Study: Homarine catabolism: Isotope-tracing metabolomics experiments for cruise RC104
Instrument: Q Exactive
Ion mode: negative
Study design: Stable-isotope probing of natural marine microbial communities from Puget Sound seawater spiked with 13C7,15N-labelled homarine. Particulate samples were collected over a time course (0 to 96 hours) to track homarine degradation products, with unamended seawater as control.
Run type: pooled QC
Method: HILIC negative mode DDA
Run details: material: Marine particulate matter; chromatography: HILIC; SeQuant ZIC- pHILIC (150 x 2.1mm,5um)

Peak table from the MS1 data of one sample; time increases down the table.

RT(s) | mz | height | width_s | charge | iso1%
96 | 347.186 | 4.1e4 | 26 | - | -
96 | 165.040 | 3.4e4 | 24 | - | -
96 | 121.028 | 2.4e4 | 27 | - | -
96 | 329.176 | 1.6e4 | 24 | - | -
96 | 317.043 | 1.5e4 | 23 | - | -
97 | 61.036 | 4.0e4 | 12 | - | -
97 | 283.191 | 3.8e4 | 17 | - | -
97 | 185.154 | 2.1e4 | 12 | - | -
97 | 401.088 | 2.0e4 | 17 | - | -
97 | 345.171 | 2.0e4 | 37 | - | -
97 | 61.002 | 1.7e4 | 87 | - | -
98 | 225.113 | 2.9e4 | 9 | - | -
98 | 303.160 | 2.1e4 | 22 | - | -
98 | 306.179 | 1.9e4 | 13 | - | -
98 | 172.062 | 1.6e4 | 9 | - | -
98 | 215.092 | 1.6e4 | 19 | - | -
98 | 195.069 | 1.4e4 | 9 | - | -
98 | 350.870 | 1.3e4 | 21 | - | -
100 | 206.078 | 6.5e4 | 16 | - | -
100 | 173.117 | 4.4e4 | 20 | - | -
100 | 249.032 | 3.0e4 | 13 | - | -
100 | 281.176 | 2.8e4 | 30 | - | -
100 | 309.207 | 2.2e4 | 24 | - | -
100 | 215.128 | 1.7e4 | 7 | - | -
100 | 391.213 | 1.7e4 | 19 | - | -
100 | 375.218 | 1.7e4 | 20 | - | -
100 | 207.029 | 1.7e4 | 28 | - | -
100 | 308.195 | 1.7e4 | 27 | - | -
100 | 172.142 | 1.5e4 | 21 | - | -
100 | 253.144 | 1.5e4 | 47 | - | -
100 | 211.912 | 1.3e4 | 20 | - | -
100 | 241.071 | 1.2e4 | 16 | - | -
101 | 279.160 | 8.3e4 | 19 | 1 | 17
101 | 349.202 | 7.7e4 | 25 | - | -
101 | 165.091 | 5.0e4 | 18 | - | -
101 | 173.005 | 2.5e4 | 23 | - | -
101 | 209.094 | 2.2e4 | 9 | - | -
101 | 288.997 | 2.2e4 | 23 | - | -
101 | 221.081 | 1.7e4 | 34 | - | -
101 | 459.187 | 1.3e4 | 23 | - | -
102 | 377.233 | 2.0e4 | 17 | - | -
102 | 235.134 | 2.0e4 | 21 | - | -
102 | 335.186 | 1.2e4 | 8 | - | -
104 | 405.176 | 1.9e4 | 31 | - | -
104 | 279.124 | 1.8e4 | 26 | - | -
104 | 221.118 | 1.7e4 | 9 | - | -
104 | 417.177 | 1.3e4 | 9 | - | -
105 | 153.091 | 3.6e4 | 29 | - | -
105 | 177.091 | 3.2e4 | 22 | - | -
105 | 271.086 | 2.2e4 | 15 | - | -
105 | 201.113 | 2.0e4 | 28 | - | -
105 | 249.149 | 1.6e4 | 26 | - | -
105 | 313.144 | 1.4e4 | 20 | - | -
105 | 199.043 | 1.3e4 | 27 | - | -
105 | 113.060 | 1.2e4 | 22 | - | -
107 | 131.035 | 4.9e4 | 6 | - | -
107 | 171.067 | 4.6e4 | 8 | - | -
107 | 173.022 | 3.3e4 | 14 | - | -
107 | 207.102 | 2.5e4 | 15 | - | -
107 | 147.084 | 2.2e4 | 25 | - | -
107 | 293.139 | 1.5e4 | 36 | - | -
107 | 156.056 | 1.2e4 | 34 | - | -
108 | 179.034 | 4.0e4 | 14 | - | -
108 | 211.281 | 3.8e4 | 12 | - | -
108 | 134.894 | 3.6e4 | 36 | - | -
108 | 199.097 | 2.9e4 | 29 | - | -
108 | 151.075 | 1.6e4 | 30 | - | -
108 | 71.013 | 1.6e4 | 53 | - | -
109 | 319.140 | 9.8e4 | 15 | 1 | 17
109 | 194.905 | 7.7e4 | 36 | - | -
109 | 277.144 | 3.4e4 | 28 | - | -
109 | 371.135 | 1.6e4 | 14 | - | -
110 | 107.922 | 3.3e4 | 22 | - | -
110 | 118.926 | 3.3e4 | 35 | - | -
110 | 321.171 | 2.8e4 | 31 | - | -
110 | 61.020 | 1.6e4 | 22 | - | -
110 | 319.155 | 1.5e4 | 23 | - | -
112 | 165.018 | 2.2e4 | 11 | - | -
112 | 297.171 | 1.7e4 | 29 | - | -
112 | 115.919 | 1.6e4 | 33 | - | -
112 | 263.129 | 1.5e4 | 15 | - | -
112 | 335.150 | 1.4e4 | 29 | - | -
112 | 61.008 | 1.3e4 | 18 | - | -
112 | 265.144 | 1.2e4 | 16 | - | -
113 | 223.134 | 4.0e4 | 15 | - | -
113 | 295.155 | 2.9e4 | 33 | - | -
113 | 159.007 | 2.9e4 | 21 | - | -
113 | 225.007 | 2.8e4 | 30 | - | -
113 | 138.909 | 2.8e4 | 22 | - | -
113 | 363.181 | 2.4e4 | 31 | - | -
113 | 195.102 | 2.4e4 | 31 | - | -
113 | 153.022 | 2.2e4 | 25 | - | -
113 | 337.166 | 1.7e4 | 21 | - | -
113 | 96.984 | 1.4e4 | 28 | - | -
113 | 381.228 | 1.3e4 | 11 | - | -
115 | 99.925 | 8.4e4 | 40 | - | -
115 | 197.081 | 6.9e4 | 21 | 1 | 17
115 | 114.933 | 6.0e4 | 29 | - | -
115 | 365.197 | 5.0e4 | 44 | 1 | 25
115 | 178.902 | 2.5e4 | 12 | - | -
115 | 187.022 | 2.2e4 | 5 | - | -
115 | 267.124 | 1.9e4 | 41 | - | -
115 | 244.874 | 1.8e4 | 17 | - | -
115 | 159.025 | 1.7e4 | 11 | - | -
115 | 118.932 | 1.6e4 | 26 | - | -
115 | 241.108 | 1.6e4 | 33 | - | -
115 | 136.891 | 1.5e4 | 21 | - | -
115 | 375.166 | 1.5e4 | 21 | - | -
116 | 222.091 | 5.8e4 | 14 | 2 | 18
116 | 208.014 | 1.9e4 | 7 | - | -
116 | 100.925 | 1.8e4 | 26 | - | -
116 | 379.176 | 1.8e4 | 39 | - | -
116 | 61.003 | 1.7e4 | 82 | - | -
116 | 435.187 | 1.3e4 | 11 | - | -
116 | 505.192 | 1.2e4 | 18 | - | -
117 | 61.036 | 3.9e4 | 47 | - | -
117 | 193.070 | 2.8e4 | 18 | - | -
117 | 159.102 | 2.0e4 | 8 | - | -
117 | 193.014 | 1.6e4 | 22 | - | -
117 | 195.905 | 1.5e4 | 25 | - | -
117 | 141.091 | 1.3e4 | 22 | - | -
117 | 211.912 | 1.3e4 | 29 | - | -
119 | 61.017 | 8.1e4 | 12 | - | -
119 | 209.118 | 2.9e4 | 11 | - | -
119 | 212.237 | 2.2e4 | 24 | - | -
119 | 159.084 | 2.0e4 | 26 | - | -
119 | 157.010 | 1.8e4 | 10 | - | -
119 | 144.044 | 1.7e4 | 11 | - | -
119 | 192.062 | 1.7e4 | 12 | - | -
119 | 393.228 | 1.5e4 | 19 | - | -
120 | 137.060 | 2.7e4 | 20 | - | -
120 | 253.108 | 2.1e4 | 21 | - | -
120 | 213.160 | 1.7e4 | 19 | - | -
120 | 265.157 | 1.7e4 | 10 | - | -
122 | 183.011 | 9.5e4 | 20 | - | -
122 | 213.963 | 5.5e4 | 26 | - | -
122 | 112.984 | 4.4e4 | 26 | - | -
122 | 145.086 | 3.1e4 | 14 | - | -
122 | 277.156 | 2.6e4 | 21 | - | -
122 | 273.098 | 2.1e4 | 30 | - | -
122 | 212.361 | 1.3e4 | 36 | - | -
123 | 323.186 | 4.9e4 | 24 | - | -
123 | 381.192 | 2.8e4 | 21 | - | -
123 | 327.229 | 2.2e4 | 7 | - | -
123 | 139.075 | 2.1e4 | 18 | - | -
123 | 281.139 | 1.8e4 | 25 | - | -
124 | 325.202 | 5.9e4 | 14 | - | -
124 | 329.124 | 2.9e4 | 17 | - | -
124 | 237.113 | 2.1e4 | 32 | - | -
124 | 61.026 | 1.7e4 | 90 | - | -
124 | 236.124 | 1.3e4 | 7 | - | -
126 | 173.081 | 1.0e5 | 13 | - | -
126 | 83.049 | 4.8e4 | 8 | - | -
126 | 212.131 | 4.3e4 | 8 | - | -
126 | 228.091 | 3.8e4 | 11 | - | -
126 | 212.019 | 2.5e4 | 11 | - | -
126 | 239.092 | 2.0e4 | 44 | - | -
126 | 127.039 | 1.8e4 | 19 | - | -
126 | 199.133 | 1.8e4 | 25 | - | -
126 | 61.004 | 1.4e4 | 33 | - | -
127 | 243.171 | 4.5e4 | 18 | - | -
127 | 125.023 | 2.1e4 | 30 | - | -
127 | 172.105 | 1.8e4 | 20 | - | -
127 | 61.020 | 1.3e4 | 42 | - | -
129 | 227.092 | 6.0e4 | 20 | - | -
129 | 193.108 | 3.9e4 | 14 | - | -
129 | 105.054 | 2.4e4 | 22 | - | -
129 | 248.973 | 1.7e4 | 97 | - | -
129 | 172.062 | 1.7e4 | 18 | - | -
129 | 211.067 | 1.3e4 | 37 | - | -
129 | 84.019 | 1.3e4 | 11 | - | -
130 | 212.017 | 4.2e4 | 46 | - | -
130 | 401.240 | 4.1e4 | 19 | - | -
130 | 125.060 | 4.1e4 | 21 | - | -
130 | 255.087 | 3.2e4 | 16 | - | -
130 | 451.329 | 2.2e4 | 18 | - | -
130 | 69.008 | 1.9e4 | 7 | - | -
130 | 74.023 | 1.6e4 | 20 | - | -
130 | 104.024 | 1.3e4 | 14 | - | -
130 | 123.044 | 1.3e4 | 7 | - | -
131 | 199.007 | 6.3e4 | 19 | - | -
131 | 179.038 | 6.1e4 | 14 | - | -
131 | 375.130 | 4.8e4 | 15 | - | -
131 | 197.118 | 4.0e4 | 10 | - | -
131 | 263.140 | 2.1e4 | 13 | - | -
131 | 156.996 | 1.3e4 | 36 | - | -
133 | 171.102 | 9.6e4 | 28 | - | -
133 | 121.028 | 4.8e4 | 37 | - | -
133 | 209.007 | 4.1e4 | 21 | - | -
133 | 228.160 | 4.1e4 | 10 | - | -
133 | 217.042 | 2.3e4 | 10 | - | -
133 | 117.091 | 2.1e4 | 39 | - | -
133 | 225.113 | 2.0e4 | 18 | - | -
133 | 187.133 | 1.9e4 | 10 | - | -
133 | 133.944 | 1.3e4 | 8 | - | -
134 | 180.033 | 2.7e4 | 15 | - | -
134 | 193.050 | 1.9e4 | 29 | - | -
136 | 145.051 | 8.7e4 | 17 | - | -
136 | 367.212 | 5.6e4 | 16 | - | -
136 | 163.062 | 3.5e4 | 15 | - | -
136 | 514.324 | 3.3e4 | 21 | - | -
136 | 163.076 | 2.1e4 | 21 | - | -
136 | 261.128 | 1.8e4 | 15 | - | -
136 | 337.165 | 1.3e4 | 12 | - | -
136 | 627.408 | 1.3e4 | 19 | - | -
137 | 229.155 | 5.9e4 | 15 | - | -
137 | 301.202 | 4.2e4 | 9 | - | -
137 | 338.245 | 3.7e4 | 19 | - | -
137 | 93.000 | 3.2e4 | 18 | - | -
137 | 93.018 | 2.8e4 | 7 | - | -
137 | 209.083 | 2.8e4 | 9 | - | -
137 | 107.933 | 2.0e4 | 40 | - | -
137 | 376.133 | 1.4e4 | 10 | - | -
137 | 229.071 | 1.3e4 | 18 | - | -
138 | 305.124 | 7.7e4 | 9 | - | -
138 | 61.017 | 5.5e4 | 9 | - | -
138 | 129.055 | 4.4e4 | 23 | - | -
138 | 192.033 | 1.3e4 | 7 | - | -
138 | 99.044 | 1.3e4 | 53 | - | -
138 | 153.018 | 1.3e4 | 16 | - | -
138 | 121.065 | 1.2e4 | 45 | - | -
138 | 160.014 | 1.2e4 | 53 | - | -
140 | 212.132 | 3.5e4 | 22 | - | -
140 | 299.186 | 3.4e4 | 8 | - | -
140 | 368.216 | 2.1e4 | 15 | - | -
140 | 208.075 | 2.0e4 | 8 | - | -
140 | 360.239 | 1.9e4 | 5 | - | -
140 | 185.118 | 1.8e4 | 45 | - | -
141 | 224.985 | 3.9e4 | 29 | - | -
141 | 163.039 | 2.2e4 | 12 | - | -
141 | 287.129 | 2.1e4 | 11 | - | -
141 | 164.034 | 2.1e4 | 31 | - | -
141 | 189.112 | 2.1e4 | 7 | - | -
141 | 173.007 | 1.7e4 | 11 | - | -
141 | 223.061 | 1.6e4 | 12 | - | -
141 | 153.055 | 1.6e4 | 14 | - | -
141 | 117.045 | 1.4e4 | 41 | - | -
142 | 431.174 | 5.5e4 | 7 | - | -
142 | 161.081 | 4.5e4 | 7 | - | -
142 | 179.054 | 3.6e4 | 8 | - | -
142 | 113.060 | 3.2e4 | 11 | - | -
142 | 379.116 | 2.4e4 | 8 | - | -
142 | 97.028 | 2.4e4 | 12 | - | -
142 | 300.193 | 2.3e4 | 8 | - | -
142 | 107.049 | 1.5e4 | 44 | - | -
142 | 379.176 | 1.5e4 | 7 | - | -
142 | 123.080 | 1.4e4 | 9 | - | -
142 | 149.000 | 1.4e4 | 16 | - | -
142 | 196.025 | 1.2e4 | 19 | - | -
144 | 261.134 | 1.1e5 | 4 | - | -
144 | 173.117 | 8.9e4 | 6 | - | -
144 | 135.044 | 8.9e4 | 6 | - | -
144 | 245.103 | 7.3e4 | 6 | - | -
144 | 181.086 | 6.9e4 | 6 | - | -
144 | 169.086 | 6.5e4 | 7 | - | -
144 | 143.070 | 6.0e4 | 7 | - | -
144 | 351.130 | 6.0e4 | 4 | - | -
144 | 214.144 | 5.9e4 | 5 | - | -
144 | 208.110 | 4.9e4 | 7 | - | -
144 | 185.081 | 4.4e4 | 6 | - | -
144 | 187.061 | 4.2e4 | 8 | - | -
144 | 74.989 | 4.1e4 | 15 | - | -
144 | 241.071 | 4.1e4 | 14 | - | -
144 | 217.107 | 3.7e4 | 4 | - | -
144 | 291.108 | 3.6e4 | 7 | - | -
144 | 201.076 | 3.6e4 | 6 | - | -
144 | 213.043 | 3.6e4 | 8 | - | -
144 | 111.044 | 3.4e4 | 7 | - | -
144 | 92.020 | 3.1e4 | 15 | - | -
144 | 381.192 | 3.0e4 | 8 | - | -
144 | 227.140 | 3.0e4 | 6 | - | -
144 | 183.066 | 3.0e4 | 7 | - | -
144 | 211.097 | 3.0e4 | 7 | - | -
144 | 137.023 | 2.9e4 | 19 | - | -
144 | 293.151 | 2.9e4 | 6 | - | -
144 | 341.197 | 2.8e4 | 4 | - | -
144 | 149.096 | 2.7e4 | 7 | - | -
144 | 383.207 | 2.6e4 | 7 | - | -
144 | 259.082 | 2.6e4 | 7 | - | -
144 | 193.108 | 2.5e4 | 8 | - | -
144 | 127.039 | 2.5e4 | 12 | - | -
144 | 151.039 | 2.4e4 | 26 | - | -
144 | 311.150 | 2.4e4 | 15 | - | -
144 | 238.127 | 2.4e4 | 13 | - | -
144 | 203.092 | 2.3e4 | 8 | - | -
144 | 127.075 | 2.2e4 | 8 | - | -
144 | 339.181 | 2.2e4 | 13 | - | -
144 | 239.128 | 2.2e4 | 8 | - | -
144 | 109.065 | 2.2e4 | 7 | - | -
144 | 397.187 | 2.1e4 | 11 | - | -
144 | 257.103 | 2.1e4 | 8 | - | -
144 | 391.161 | 1.9e4 | 5 | - | -
144 | 357.214 | 1.9e4 | 7 | - | -
144 | 126.904 | 1.8e4 | 48 | - | -
144 | 187.097 | 1.7e4 | 15 | - | -
144 | 165.055 | 1.6e4 | 14 | - | -
144 | 353.160 | 1.6e4 | 12 | - | -
144 | 141.055 | 1.6e4 | 48 | - | -
144 | 111.080 | 1.6e4 | 6 | - | -
144 | 135.080 | 1.6e4 | 7 | - | -
144 | 141.091 | 1.5e4 | 9 | - | -
144 | 293.139 | 1.5e4 | 7 | - | -
144 | 141.018 | 1.4e4 | 13 | - | -
144 | 265.157 | 1.3e4 | 15 | - | -
145 | 199.061 | 8.7e4 | 6 | - | -
145 | 202.075 | 7.4e4 | 4 | - | -
145 | 207.102 | 7.0e4 | 7 | - | -
145 | 201.124 | 4.4e4 | 4 | - | -
145 | 314.084 | 3.2e4 | 4 | - | -
145 | 195.067 | 2.7e4 | 7 | - | -
145 | 167.070 | 2.5e4 | 12 | - | -
145 | 327.144 | 2.0e4 | 6 | - | -
145 | 243.087 | 2.0e4 | 19 | - | -
145 | 370.235 | 1.9e4 | 8 | - | -
145 | 115.050 | 1.3e4 | 15 | - | -
146 | 148.051 | 1.1e5 | 13 | - | -
146 | 131.035 | 1.0e5 | 19 | - | -
146 | 108.019 | 8.5e4 | 6 | - | -
146 | 66.008 | 7.9e4 | 7 | - | -
146 | 147.067 | 7.7e4 | 12 | - | -
146 | 149.046 | 5.7e4 | 11 | - | -
146 | 162.066 | 4.8e4 | 13 | - | -
146 | 85.998 | 4.8e4 | 10 | - | -
146 | 265.129 | 4.8e4 | 8 | - | -
146 | 135.067 | 4.5e4 | 15 | - | -
146 | 177.077 | 4.2e4 | 13 | - | -
146 | 111.019 | 4.1e4 | 40 | - | -
146 | 115.039 | 3.9e4 | 10 | - | -
146 | 137.035 | 3.9e4 | 32 | - | -
146 | 146.071 | 3.7e4 | 16 | - | -
146 | 151.061 | 2.8e4 | 12 | - | -
146 | 165.077 | 2.5e4 | 11 | - | -
146 | 202.073 | 2.3e4 | 19 | - | -
146 | 164.046 | 2.2e4 | 15 | - | -
146 | 94.003 | 2.1e4 | 6 | - | -
146 | 127.050 | 2.0e4 | 36 | - | -
146 | 98.035 | 1.9e4 | 19 | - | -
146 | 112.039 | 1.9e4 | 10 | - | -
146 | 191.093 | 1.9e4 | 12 | - | -
146 | 138.030 | 1.7e4 | 18 | - | -
146 | 110.024 | 1.7e4 | 29 | - | -
146 | 87.007 | 1.5e4 | 45 | - | -
146 | 117.019 | 1.2e4 | 16 | - | -
146 | 176.082 | 1.2e4 | 15 | - | -
148 | 178.026 | 3.3e4 | 8 | - | -
148 | 357.061 | 2.7e4 | 9 | - | -
148 | 90.932 | 2.6e4 | 40 | - | -
148 | 116.024 | 2.4e4 | 28 | - | -
148 | 125.899 | 1.6e4 | 31 | - | -
148 | 188.092 | 1.6e4 | 43 | - | -
149 | 118.040 | 8.8e4 | 12 | - | -
149 | 157.051 | 7.8e4 | 7 | - | -
149 | 209.045 | 3.9e4 | 18 | - | -
149 | 93.008 | 3.5e4 | 29 | - | -
149 | 144.056 | 3.5e4 | 11 | - | -
149 | 173.082 | 3.3e4 | 12 | - | -
149 | 172.062 | 3.2e4 | 11 | - | -
149 | 90.008 | 3.0e4 | 12 | - | -
149 | 133.040 | 3.0e4 | 13 | - | -
149 | 119.060 | 2.5e4 | 13 | - | -
149 | 110.043 | 2.0e4 | 30 | - | -
149 | 173.046 | 1.9e4 | 7 | - | -
149 | 160.051 | 1.7e4 | 58 | - | -
149 | 164.082 | 1.6e4 | 16 | - | -
149 | 148.062 | 1.5e4 | 20 | - | -
151 | 228.932 | 7.3e4 | 160 | - | -
151 | 134.071 | 3.6e4 | 13 | - | -
151 | 138.909 | 2.0e4 | 32 | - | -
151 | 158.046 | 1.6e4 | 8 | - | -
152 | 143.915 | 8.1e4 | 40 | - | -
152 | 180.957 | 2.6e4 | 54 | - | -
152 | 272.019 | 2.0e4 | 93 | - | -
152 | 94.992 | 2.0e4 | 70 | - | -
152 | 262.907 | 1.3e4 | 12 | - | -
153 | 130.040 | 8.6e4 | 31 | - | -
153 | 188.939 | 8.4e4 | 134 | - | -
153 | 121.040 | 3.3e4 | 15 | - | -
153 | 222.914 | 3.0e4 | 29 | - | -
153 | 140.965 | 2.6e4 | 24 | - | -
154 | 211.280 | 4.5e4 | 11 | - | -
154 | 156.942 | 3.9e4 | 28 | - | -
154 | 74.992 | 3.7e4 | 20 | - | -
154 | 198.078 | 2.5e4 | 24 | - | -
154 | 361.150 | 2.4e4 | 9 | - | -
154 | 135.055 | 2.2e4 | 51 | - | -
154 | 180.071 | 1.9e4 | 16 | - | -
154 | 160.948 | 1.8e4 | 23 | - | -
156 | 61.017 | 6.4e4 | 8 | - | -
156 | 246.930 | 2.0e4 | 52 | - | -
156 | 211.912 | 1.2e4 | 17 | - | -
157 | 166.957 | 5.3e4 | 77 | - | -
157 | 133.944 | 1.2e4 | 13 | - | -
159 | 98.954 | 6.5e4 | 19 | - | -
159 | 281.249 | 1.3e4 | 12 | - | -
159 | 61.002 | 1.2e4 | 20 | - | -
159 | 111.044 | 1.2e4 | 20 | - | -
160 | 160.014 | 1.4e4 | 16 | - | -
160 | 211.067 | 1.2e4 | 33 | - | -
161 | 162.959 | 1.1e5 | 158 | - | -
161 | 145.970 | 1.4e4 | 25 | - | -
